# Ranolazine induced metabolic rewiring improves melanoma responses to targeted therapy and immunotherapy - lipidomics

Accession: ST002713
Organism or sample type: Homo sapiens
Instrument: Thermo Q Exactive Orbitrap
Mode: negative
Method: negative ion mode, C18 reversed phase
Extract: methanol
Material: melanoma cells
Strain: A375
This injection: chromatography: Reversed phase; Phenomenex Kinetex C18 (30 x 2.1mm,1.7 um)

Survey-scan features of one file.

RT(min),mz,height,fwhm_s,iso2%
0.03,299.0267,6.8e3,7,-
0.05,189.0300,6.2e3,4,-
0.07,231.1349,6.9e3,3,-
0.08,222.9519,6.6e3,6,-
0.08,303.1455,5.9e3,5,-
0.09,189.9790,7.2e3,6,-
0.10,156.1021,6.3e3,5,-
0.10,253.1083,6.0e3,2,-
0.10,141.0546,1.3e4,3,-
0.10,343.2128,6.6e3,4,-
0.10,228.1685,5.5e3,2,-
0.10,163.0392,5.5e3,2,-
0.12,180.9229,6.2e3,4,-
0.12,207.1023,5.5e3,6,-
0.12,283.1192,5.4e3,4,-
0.12,226.1446,6.9e3,6,-
0.12,225.0250,6.5e3,4,-
0.12,137.0597,6.0e3,4,-
0.12,288.1819,5.8e3,2,-
0.12,200.1289,5.5e3,3,-
0.13,263.1514,8.4e3,7,-
0.13,196.0975,7.1e3,4,-
0.13,179.1013,6.5e3,5,-
0.13,297.1346,5.8e3,5,-
0.13,329.2336,5.7e3,3,-
0.14,128.0705,6.0e3,5,-
0.14,190.9854,8.4e3,5,-
0.14,133.0509,7.7e3,4,-
0.14,200.0926,7.2e3,5,-
0.14,283.2808,5.5e3,3,-
0.14,371.1712,5.4e3,2,-
0.15,165.0549,7.6e3,5,-
0.15,231.1348,7.4e3,2,-
0.15,343.1765,6.3e3,3,-
0.15,216.8803,5.8e3,3,-
0.16,163.0616,7.3e3,8,-
0.16,218.0933,6.2e3,4,-
0.16,249.1357,6.2e3,4,-
0.16,134.0712,5.9e3,8,-
0.16,164.0457,5.2e3,2,-
